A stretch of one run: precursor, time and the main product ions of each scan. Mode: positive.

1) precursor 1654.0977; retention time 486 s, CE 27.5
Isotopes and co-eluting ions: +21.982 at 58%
> 25 % at m/z 621.487	804.558	622.493	146.982	805.558.
5–25 % at m/z 184.074	163.691	120.847	163.812	130.799	154.147.

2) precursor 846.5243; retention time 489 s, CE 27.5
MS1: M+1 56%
> 25 % at m/z 146.982	595.474	86.097	719.467.
5–25 % at m/z 91.948	573.487	91.954	778.533	184.075	500.938	829.877	226.021	101.102	80.072.

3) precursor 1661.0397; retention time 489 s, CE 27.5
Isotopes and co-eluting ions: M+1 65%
> 25 % at m/z 621.489	146.982	804.554	695.507	1542.797.
5–25 % at m/z 783.913	338.161	208.696	169.294	149.385	117.646.

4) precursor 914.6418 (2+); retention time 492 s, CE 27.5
> 25 % at m/z 309.280.
5–25 % at m/z 310.283	133.086	1193.859	595.468	433.050	177.112	606.284	146.982	333.786	228.759	150.475	172.336.
≤ 5 % at m/z 176.075.

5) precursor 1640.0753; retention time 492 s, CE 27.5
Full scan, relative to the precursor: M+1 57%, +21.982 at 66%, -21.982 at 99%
> 25 % at m/z 184.074	1453.036	799.205	387.443	379.973	146.982	278.753	228.514.
5–25 % at m/z 288.498	191.253	131.701.

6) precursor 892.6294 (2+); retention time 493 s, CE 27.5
> 25 % at m/z 309.280.
5–25 % at m/z 310.284	806.726	133.086	1325.895	265.248	294.896	232.021	263.191.
≤ 5 % at m/z 163.976	140.174.

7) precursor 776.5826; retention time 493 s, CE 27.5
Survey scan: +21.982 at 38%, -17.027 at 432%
> 25 % at m/z 184.074.
5–25 % at m/z 91.952.
≤ 5 % at m/z 86.097	464.535	221.267	250.197	146.983.

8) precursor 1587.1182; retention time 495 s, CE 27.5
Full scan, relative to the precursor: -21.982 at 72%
> 25 % at m/z 621.488	146.982	622.491	804.556	1547.869	870.537	670.918	422.531.
5–25 % at m/z 237.493	184.074	223.986	179.365	271.245	155.833	154.043	139.006	156.037	143.281	119.623	116.090.

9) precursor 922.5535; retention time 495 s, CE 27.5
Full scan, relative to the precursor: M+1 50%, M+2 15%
> 25 % at m/z 671.506	91.951	146.983	795.493.
5–25 % at m/z 86.097	649.512	341.805	231.078	197.045	239.892	373.652	130.858.

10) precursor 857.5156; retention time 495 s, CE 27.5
> 25 % at m/z 184.074.
5–25 % at m/z 185.078	283.020	86.097.

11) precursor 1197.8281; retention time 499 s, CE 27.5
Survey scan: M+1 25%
> 25 % at m/z 564.232	565.236	733.428	621.305	676.360	219.175	620.297	677.357	563.228	220.178	734.421	566.235	678.359	732.417.
5–25 % at m/z 622.305	91.949	846.555	902.623	583.460	384.067	174.159	163.113	237.025	146.904.

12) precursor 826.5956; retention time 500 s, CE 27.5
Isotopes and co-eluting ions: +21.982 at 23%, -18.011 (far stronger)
> 25 % at m/z 184.074.
≤ 5 % at m/z 86.097	91.954.

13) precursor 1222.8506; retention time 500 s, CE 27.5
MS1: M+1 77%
> 25 % at m/z 91.954	91.948	1023.596	953.317	146.983	298.037	137.988	173.012.

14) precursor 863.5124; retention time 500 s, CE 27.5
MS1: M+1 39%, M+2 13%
> 25 % at m/z 91.953	146.982	595.469	91.947	719.466	86.097.
5–25 % at m/z 573.484	622.503	448.204	345.132	656.846	718.887	216.026	469.284	672.994.

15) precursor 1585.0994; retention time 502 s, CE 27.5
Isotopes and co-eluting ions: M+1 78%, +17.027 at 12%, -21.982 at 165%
> 25 % at m/z 645.489	646.491	595.473	146.982	596.475	769.484.
5–25 % at m/z 720.471	770.485	719.465	778.535	829.564	828.555	779.546	184.074	542.495	623.509	198.090	666.487	573.493	647.500	624.513	543.500	706.570	1210.879.
≤ 5 % at m/z 711.166	504.232	189.455	160.192.

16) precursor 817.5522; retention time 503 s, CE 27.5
> 25 % at m/z 184.074.
5–25 % at m/z 185.078	91.952	86.097.

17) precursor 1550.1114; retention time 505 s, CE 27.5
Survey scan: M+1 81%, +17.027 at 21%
> 25 % at m/z 184.074.
≤ 5 % at m/z 125.000	806.570.

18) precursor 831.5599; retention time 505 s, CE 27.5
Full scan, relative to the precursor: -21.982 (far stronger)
> 25 % at m/z 184.074	146.982	648.500	86.097.
5–25 % at m/z 91.950	647.494	646.487	626.520	147.987	87.100	772.491	91.956.
≤ 5 % at m/z 148.987	654.408	185.077	95.085	304.996	137.884.

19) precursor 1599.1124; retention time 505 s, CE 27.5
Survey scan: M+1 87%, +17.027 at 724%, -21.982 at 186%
> 25 % at m/z 184.074	645.487	769.488.
5–25 % at m/z 646.496	542.493	146.982	828.564	666.488	1419.105	609.483	244.049	250.927	286.309	162.525	174.419	155.348	156.972	130.707	146.912.
≤ 5 % at m/z 119.331	145.622	129.892	110.153.

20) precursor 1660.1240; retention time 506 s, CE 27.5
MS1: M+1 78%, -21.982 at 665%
> 25 % at m/z 645.489	671.499	769.487	146.982	795.504	828.551.
5–25 % at m/z 1251.552	1047.654	560.527	872.571	601.316	632.687	498.094	359.190	313.908	228.452	138.440	117.680.

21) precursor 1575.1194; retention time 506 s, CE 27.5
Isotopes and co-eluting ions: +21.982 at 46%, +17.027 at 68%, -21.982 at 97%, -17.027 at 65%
> 25 % at m/z 184.074.
5–25 % at m/z 1345.894	185.078	1066.589	1091.617	725.296	264.502	527.348	557.559.
≤ 5 % at m/z 198.089	109.952	121.900.

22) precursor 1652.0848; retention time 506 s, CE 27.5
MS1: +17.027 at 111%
> 25 % at m/z 184.074	645.493	845.786	430.281	418.552	602.013	501.324	470.332	415.543	165.515	214.832	246.493	200.615	141.784	161.818	127.899	140.251.

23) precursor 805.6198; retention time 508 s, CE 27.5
> 25 % at m/z 184.074.
≤ 5 % at m/z 86.097.

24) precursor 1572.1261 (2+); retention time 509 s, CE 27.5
> 25 % at m/z 645.488	828.554	769.481	666.487	542.494	806.571	725.560.
5–25 % at m/z 646.489	829.555	623.509	770.491	667.490	550.332	543.499	478.331	1071.293	807.582	621.494.
≤ 5 % at m/z 766.559	931.934	455.854	612.029.

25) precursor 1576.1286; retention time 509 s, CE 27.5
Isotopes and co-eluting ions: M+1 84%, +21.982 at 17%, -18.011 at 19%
> 25 % at m/z 184.074.

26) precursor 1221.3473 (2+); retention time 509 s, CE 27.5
> 25 % at m/z 184.074	645.485	646.491	769.488.
5–25 % at m/z 770.496	1377.504	806.587	1026.751	579.583	486.849	197.954	248.816	246.724.

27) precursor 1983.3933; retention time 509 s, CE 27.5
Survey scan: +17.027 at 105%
> 25 % at m/z 184.074	478.328	542.498	645.487	198.089	550.331	769.480	1507.652.
5–25 % at m/z 983.212	437.060	649.060	667.142	504.375	535.563	380.578	671.513	462.519	141.899.

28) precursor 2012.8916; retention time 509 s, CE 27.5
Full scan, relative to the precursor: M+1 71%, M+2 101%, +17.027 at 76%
> 25 % at m/z 645.490	769.481	646.495	828.557.
5–25 % at m/z 184.074	146.982	542.497	198.089	595.475	671.505	829.562	615.653	666.491	806.868	382.181	213.046	218.516	187.203	151.700.

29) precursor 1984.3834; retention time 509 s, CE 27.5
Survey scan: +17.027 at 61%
> 25 % at m/z 184.074	478.333.
5–25 % at m/z 645.489	769.487	646.499	542.494	198.091	1150.251	666.494	418.413	390.608	844.700	264.144	581.546	202.254	150.473	211.998	171.507.

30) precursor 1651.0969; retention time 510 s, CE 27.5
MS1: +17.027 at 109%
> 25 % at m/z 184.074	645.495	785.463	1082.885	467.028	384.061	265.527	250.100.
5–25 % at m/z 146.982	121.458	170.405	145.827	123.347	144.058.

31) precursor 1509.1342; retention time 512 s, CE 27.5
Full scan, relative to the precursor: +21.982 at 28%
> 25 % at m/z 184.074.
≤ 5 % at m/z 125.000.

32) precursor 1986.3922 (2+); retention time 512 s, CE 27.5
> 25 % at m/z 645.488	828.555	769.481	666.486	542.493	725.559	646.492.
5–25 % at m/z 829.557	770.485	667.489	623.506	726.563	543.498.
≤ 5 % at m/z 645.379	771.494.

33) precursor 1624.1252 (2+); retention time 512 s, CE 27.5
> 25 % at m/z 645.486	769.480	828.558	646.492	829.563	770.484	806.572.
5–25 % at m/z 478.334	550.332	830.559	507.679	771.490	807.578	2160.765	1598.264	647.501	623.511	1220.318	928.361	624.508	437.251	423.447	368.989.
≤ 5 % at m/z 229.530.

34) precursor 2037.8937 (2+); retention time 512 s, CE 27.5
> 25 % at m/z 645.488	828.555	769.482	646.491	829.561.
5–25 % at m/z 770.485	623.505.
≤ 5 % at m/z 647.496	769.618	666.483	830.562	2505.948	1105.494.

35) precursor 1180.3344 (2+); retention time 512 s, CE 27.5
> 25 % at m/z 645.488	542.494	666.485	769.479	828.555	725.558	646.492.
5–25 % at m/z 667.489	829.554	770.485	543.494	623.507	726.564.
≤ 5 % at m/z 1822.490	198.090	710.681.

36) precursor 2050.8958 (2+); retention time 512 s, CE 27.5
> 25 % at m/z 645.488	828.554	769.481	671.509.
5–25 % at m/z 646.491	829.558	854.571	770.480	795.497	672.511	855.572	796.503	830.571	623.510.
≤ 5 % at m/z 666.480	1634.140	787.682	649.531	747.063.

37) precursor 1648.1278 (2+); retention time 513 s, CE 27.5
> 25 % at m/z 645.488	769.483	828.556	646.490	671.504	770.483.
5–25 % at m/z 829.555	854.564	795.502	672.512	796.504	623.506	855.578	645.589.
≤ 5 % at m/z 649.527	756.664	293.662.

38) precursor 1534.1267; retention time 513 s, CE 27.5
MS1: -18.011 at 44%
> 25 % at m/z 645.489	146.982	184.074	543.497	542.493	666.486	646.491	769.482	545.452	667.489.
5–25 % at m/z 728.521	669.447	647.489	544.496	523.473	828.546	668.492	770.477	771.478	726.557	623.508	198.090	830.558	252.644	222.154.
≤ 5 % at m/z 586.783	148.048	255.913.

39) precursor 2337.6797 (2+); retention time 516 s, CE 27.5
> 25 % at m/z 828.558	666.488	645.491	725.562	542.496	769.480	2542.787	1711.675	822.156	661.181	628.794.
5–25 % at m/z 616.954	520.840	369.726.

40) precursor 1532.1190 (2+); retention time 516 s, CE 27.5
> 25 % at m/z 666.486	542.493	725.561	667.489	645.486	769.482	543.497	646.490	828.552	726.564	829.558.
5–25 % at m/z 770.484.
≤ 5 % at m/z 667.595	624.515	623.504	662.889.

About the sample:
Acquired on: Thermo Q Exactive Orbitrap
Study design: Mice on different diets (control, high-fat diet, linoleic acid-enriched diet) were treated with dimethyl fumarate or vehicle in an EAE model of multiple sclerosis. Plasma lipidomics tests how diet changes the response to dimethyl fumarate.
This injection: run type: pooled QC; chromatography: Reversed phase; Thermo Acclaim C30 (150 x 2.1mm,3um); material: Blood (plasma)
Data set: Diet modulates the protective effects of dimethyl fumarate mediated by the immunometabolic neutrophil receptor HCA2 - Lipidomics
